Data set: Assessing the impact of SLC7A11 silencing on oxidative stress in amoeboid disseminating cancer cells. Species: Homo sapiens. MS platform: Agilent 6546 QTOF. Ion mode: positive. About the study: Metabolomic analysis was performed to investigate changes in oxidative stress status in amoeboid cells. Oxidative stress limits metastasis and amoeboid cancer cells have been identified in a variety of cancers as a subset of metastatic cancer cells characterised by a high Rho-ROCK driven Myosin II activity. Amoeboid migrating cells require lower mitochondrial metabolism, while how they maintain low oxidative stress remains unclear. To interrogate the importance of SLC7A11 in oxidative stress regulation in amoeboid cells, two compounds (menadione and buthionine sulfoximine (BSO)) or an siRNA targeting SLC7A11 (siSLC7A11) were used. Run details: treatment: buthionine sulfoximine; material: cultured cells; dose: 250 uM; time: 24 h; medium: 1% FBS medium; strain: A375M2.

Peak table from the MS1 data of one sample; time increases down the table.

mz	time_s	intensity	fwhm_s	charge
167.033	1138	1.2e4	43	-
391.210	1138	1.2e4	6	-
558.418	1138	1.1e4	7	1
373.198	1138	7.3e3	5	-
698.456	1138	6.8e3	9	-
220.145	1138	6.4e3	4	-
1162.701	1138	5.8e3	20	-
563.373	1138	5.2e3	9	-
658.378	1139	2.9e4	30	1
547.249	1139	1.8e4	5	-
542.293	1139	1.3e4	5	-
149.031	1139	1.1e4	44	-
1205.715	1139	7.8e3	24	-
636.366	1140	2.0e4	34	2
633.888	1140	1.4e4	29	-
761.390	1140	1.0e4	5	1
678.919	1140	6.8e3	8	-
481.401	1140	6.1e3	9	-
393.296	1140	5.3e3	7	-
430.912	1140	5.2e3	62	-
269.137	1141	2.4e4	5	-
237.111	1141	1.8e4	7	-
209.116	1141	1.4e4	7	-
943.662	1141	8.4e3	40	1
1117.665	1141	6.9e3	27	1
688.382	1141	6.1e3	9	-
514.393	1142	1.6e4	6	-
429.238	1142	1.2e4	49	-
1161.690	1142	7.4e3	25	1
666.367	1142	5.6e3	28	2
644.353	1142	5.3e3	26	-
509.233	1143	3.1e4	6	1
504.278	1143	2.7e4	6	1
456.234	1143	2.4e4	5	1
614.353	1143	1.3e4	30	2
268.299	1143	7.8e3	4	-
251.124	1143	7.7e3	7	-
519.348	1143	7.4e3	6	1
333.313	1143	7.2e3	53	-
179.142	1143	6.5e3	9	-
297.126	1143	5.1e3	4	-
653.926	1143	5.0e3	9	-
435.170	1144	2.3e4	5	-
279.158	1144	2.0e4	40	-
369.382	1144	1.1e4	18	1
315.136	1144	1.1e4	5	-
457.151	1144	1.1e4	5	-
265.178	1144	1.1e4	11	-
293.173	1144	1.0e4	9	-
1083.796	1144	8.4e3	10	-
611.875	1144	8.4e3	33	2
337.118	1144	7.4e3	4	-
315.155	1144	5.8e3	11	-
470.367	1145	1.6e4	7	1
475.322	1145	1.1e4	7	1
121.028	1145	9.7e3	45	-
607.241	1145	6.3e3	4	-
191.105	1145	5.5e3	9	-
570.469	1146	1.6e4	4	-
927.667	1146	1.5e4	38	1
301.139	1146	7.8e3	45	-
399.214	1146	6.4e3	5	-
149.095	1146	5.0e3	8	-
426.341	1147	2.8e4	6	1
592.338	1147	8.0e3	35	-
320.255	1147	5.3e3	8	-
431.296	1148	2.6e4	6	1
556.454	1148	2.3e4	6	1
327.076	1148	1.4e4	5	-
459.353	1148	7.9e3	4	-
409.235	1148	5.9e3	4	-
397.197	1148	5.8e3	4	-
200.200	1149	1.1e4	6	-
313.234	1149	9.6e3	7	-
571.372	1149	6.2e3	28	-
409.314	1149	5.8e3	5	-
207.116	1150	2.0e4	5	-
365.288	1150	1.9e4	7	1
539.316	1150	9.4e3	7	-
129.069	1150	8.2e3	6	-
277.236	1151	1.4e4	6	-
388.359	1151	1.1e4	26	-
534.360	1151	6.1e3	5	-
338.288	1152	1.4e4	6	-
255.192	1152	1.4e4	7	-
383.159	1152	6.3e3	5	-
611.243	1153	9.8e3	5	-
421.253	1153	6.2e3	13	-
269.208	1153	5.1e3	11	-
324.194	1154	2.4e4	5	-
584.482	1154	1.5e4	4	1
542.439	1154	8.1e3	4	-
307.233	1154	5.9e3	9	-
127.072	1154	5.8e3	53	-
353.191	1155	1.1e4	13	-
277.178	1155	9.6e3	8	-
571.361	1155	9.1e3	133	1
232.111	1155	9.1e3	5	-
405.165	1155	5.8e3	5	-
513.338	1155	5.0e3	11	-
556.454	1157	2.1e4	5	-
600.480	1157	1.8e4	6	1
333.202	1157	5.7e3	55	-
344.225	1157	5.5e3	99	-
116.052	1158	3.1e4	7	-
362.972	1158	2.0e4	8	1
465.244	1158	1.8e4	5	-
672.412	1158	1.6e4	4	-
297.240	1158	8.8e3	13	-
460.288	1158	7.6e3	5	-
768.563	1158	6.3e3	19	-
497.219	1159	1.1e4	5	-
843.364	1159	1.1e4	8	-
335.254	1159	8.2e3	8	-
659.021	1159	7.5e3	6	-
211.961	1159	6.8e3	8	-
409.217	1159	6.4e3	5	-
475.237	1159	6.3e3	5	-
821.382	1159	5.6e3	6	-
451.228	1160	2.3e4	5	1
636.358	1160	1.3e4	14	-
446.272	1160	1.0e4	5	-
363.176	1160	9.1e3	5	-
363.249	1160	6.5e3	47	-
323.183	1161	1.1e4	6	-
181.158	1161	8.5e3	7	-
429.250	1161	5.9e3	7	-
735.439	1161	5.6e3	4	-
391.403	1161	5.6e3	8	-
101.107	1161	5.2e3	78	-
584.471	1162	1.2e4	7	-
641.311	1162	1.1e4	15	-
383.160	1162	9.4e3	6	-
193.048	1162	9.2e3	5	-
305.172	1162	6.8e3	14	-
1053.789	1162	5.6e3	31	1
444.403	1163	1.5e4	6	-
322.179	1163	9.0e3	4	-
241.121	1163	7.2e3	5	-
541.447	1163	5.8e3	35	-
564.354	1163	5.7e3	24	-
267.171	1164	3.0e4	6	-
327.155	1164	2.5e4	10	1
865.537	1164	2.4e4	5	1
131.049	1164	2.2e4	6	-
103.054	1164	2.2e4	5	-
211.108	1164	2.0e4	6	-
105.033	1164	1.5e4	6	-
679.278	1164	1.3e4	4	-
155.046	1164	1.2e4	5	-
741.410	1164	9.8e3	4	1
881.530	1164	9.2e3	5	1
105.044	1164	6.9e3	5	-
273.147	1164	6.9e3	8	-
213.126	1164	5.7e3	7	-
381.144	1165	1.4e4	10	1
321.239	1165	8.6e3	82	-
211.168	1165	8.3e3	8	-
597.265	1165	5.8e3	4	-
283.173	1165	5.3e3	74	-
528.408	1165	5.1e3	15	-
373.214	1166	6.1e3	4	-
666.599	1167	5.6e3	35	-
219.173	1168	2.4e4	7	1
143.085	1168	5.8e3	8	-
633.249	1168	5.3e3	7	-
435.197	1169	1.2e4	5	-
291.193	1169	1.1e4	8	-
499.222	1169	1.0e4	4	-
521.204	1169	8.6e3	4	-
199.111	1169	7.4e3	5	-
460.193	1169	6.3e3	9	-
365.150	1169	5.9e3	18	-
151.096	1169	5.8e3	23	-
589.251	1169	5.8e3	5	-
237.220	1169	5.2e3	29	-
791.579	1169	5.0e3	29	-
389.392	1170	1.2e4	6	-
383.218	1170	7.2e3	5	-
400.394	1170	5.7e3	23	-
440.356	1170	5.5e3	17	-
1062.804	1170	5.2e3	19	-
293.208	1170	5.0e3	26	-
285.093	1171	2.2e4	6	-
598.501	1171	1.2e4	4	-
787.606	1171	5.8e3	16	-
640.583	1171	5.6e3	44	-
445.311	1171	5.4e3	16	-
419.202	1172	1.5e4	9	-
484.381	1172	5.5e3	18	-
405.418	1172	5.2e3	4	-
584.483	1173	3.3e4	6	1
433.176	1173	1.5e4	5	1
455.157	1173	1.1e4	4	-
189.126	1174	1.9e4	6	-
493.238	1174	1.8e4	8	1
401.285	1174	1.1e4	11	-
488.282	1174	7.2e3	6	-
795.541	1174	6.5e3	17	-
396.330	1174	5.9e3	17	-
790.588	1174	5.6e3	30	-
342.288	1174	5.6e3	21	-
567.275	1175	1.5e4	7	1
562.319	1175	1.4e4	6	1
376.317	1175	9.2e3	18	-
269.208	1175	8.8e3	27	-
365.134	1175	8.3e3	4	-
389.380	1175	7.9e3	30	-
1061.802	1175	7.4e3	24	-
716.547	1175	6.2e3	35	-
195.122	1175	5.5e3	50	-
270.241	1176	2.8e4	6	1
270.278	1176	1.4e4	9	-
336.325	1176	6.9e3	12	-
469.385	1176	5.3e3	41	-
354.339	1177	2.0e4	27	-
345.183	1177	1.1e4	11	-
296.257	1177	6.6e3	11	-
318.239	1178	1.4e4	13	-
419.180	1178	1.1e4	5	-
397.198	1178	6.8e3	6	-
460.288	1178	5.3e3	4	-
353.113	1178	5.3e3	4	-
222.129	1179	1.2e4	6	-
273.089	1179	9.8e3	5	-
103.054	1179	5.9e3	11	-
133.100	1180	1.9e4	7	-
575.332	1180	1.5e4	5	-
357.260	1180	1.2e4	16	-
117.069	1180	1.2e4	5	-
115.054	1180	1.0e4	6	-
259.168	1180	9.6e3	6	-
477.272	1180	9.1e3	7	-
121.064	1180	8.8e3	5	-
336.216	1180	8.6e3	5	-
651.274	1180	7.9e3	6	-
131.048	1180	7.8e3	7	-
809.582	1180	7.4e3	34	-
164.082	1180	7.3e3	5	-
193.121	1180	7.2e3	10	-
612.553	1180	7.1e3	23	-
460.411	1180	7.0e3	4	-
145.064	1180	6.1e3	5	-
810.602	1180	5.8e3	9	-
128.061	1180	5.6e3	13	-
235.132	1181	3.0e4	9	1
105.069	1181	2.2e4	6	-
165.054	1181	2.0e4	6	-
219.137	1181	1.4e4	6	-
435.197	1181	1.2e4	5	-
137.059	1181	1.0e4	6	-
322.237	1181	9.9e3	7	-
146.072	1181	9.8e3	5	-
646.319	1181	8.2e3	6	-
471.291	1181	6.3e3	5	-
217.158	1181	5.3e3	5	-
559.449	1181	5.2e3	5	-
964.709	1181	5.1e3	19	1
607.240	1182	2.5e4	5	-
585.257	1182	1.4e4	5	-
209.152	1182	1.2e4	14	-
419.434	1182	6.1e3	5	-
969.665	1182	5.6e3	21	-
327.173	1182	5.4e3	7	-
836.592	1182	5.4e3	10	-
728.514	1182	5.1e3	63	-
367.165	1183	1.1e4	8	-
840.563	1183	9.8e3	5	1
845.516	1183	8.5e3	5	-
773.359	1183	5.5e3	4	-
115.086	1184	1.6e4	5	-
129.102	1184	1.1e4	5	-
677.478	1184	6.3e3	21	-
673.526	1184	5.4e3	11	-
365.113	1185	2.5e4	5	-
1015.759	1185	8.4e3	6	1
381.144	1186	2.7e4	7	1
801.492	1186	9.8e3	5	-
792.561	1186	8.6e3	7	1
237.126	1186	6.9e3	6	-
666.592	1186	5.8e3	13	-
143.084	1186	5.3e3	10	-
499.222	1187	2.1e4	5	1
796.537	1187	1.6e4	5	1
147.080	1187	1.1e4	7	-
105.033	1188	1.7e4	12	-
366.138	1188	1.6e4	11	1
535.449	1188	5.1e3	19	-
163.074	1189	1.4e4	11	-
748.536	1189	9.5e3	6	-
790.563	1189	7.0e3	17	-
781.550	1189	5.1e3	23	-
457.289	1189	5.0e3	12	-
327.214	1190	1.9e4	5	-
437.191	1190	1.8e4	5	-
752.513	1190	1.8e4	6	1
367.188	1190	1.7e4	6	-
757.467	1190	1.7e4	5	-
474.304	1190	9.7e3	6	-
227.126	1190	8.2e3	4	-
195.173	1190	5.6e3	7	-
497.212	1191	1.6e4	5	-
479.295	1191	8.2e3	10	-
245.137	1191	8.1e3	5	-
512.283	1192	2.4e4	5	1
565.295	1192	1.1e4	4	-
540.314	1192	6.1e3	4	-
445.309	1192	5.5e3	4	-
708.485	1193	2.4e4	6	1
713.441	1193	2.3e4	5	1
704.511	1193	1.1e4	6	1
261.184	1193	5.2e3	4	-
545.412	1194	6.1e3	16	-
237.111	1195	1.6e4	6	-
209.116	1195	5.8e3	11	-
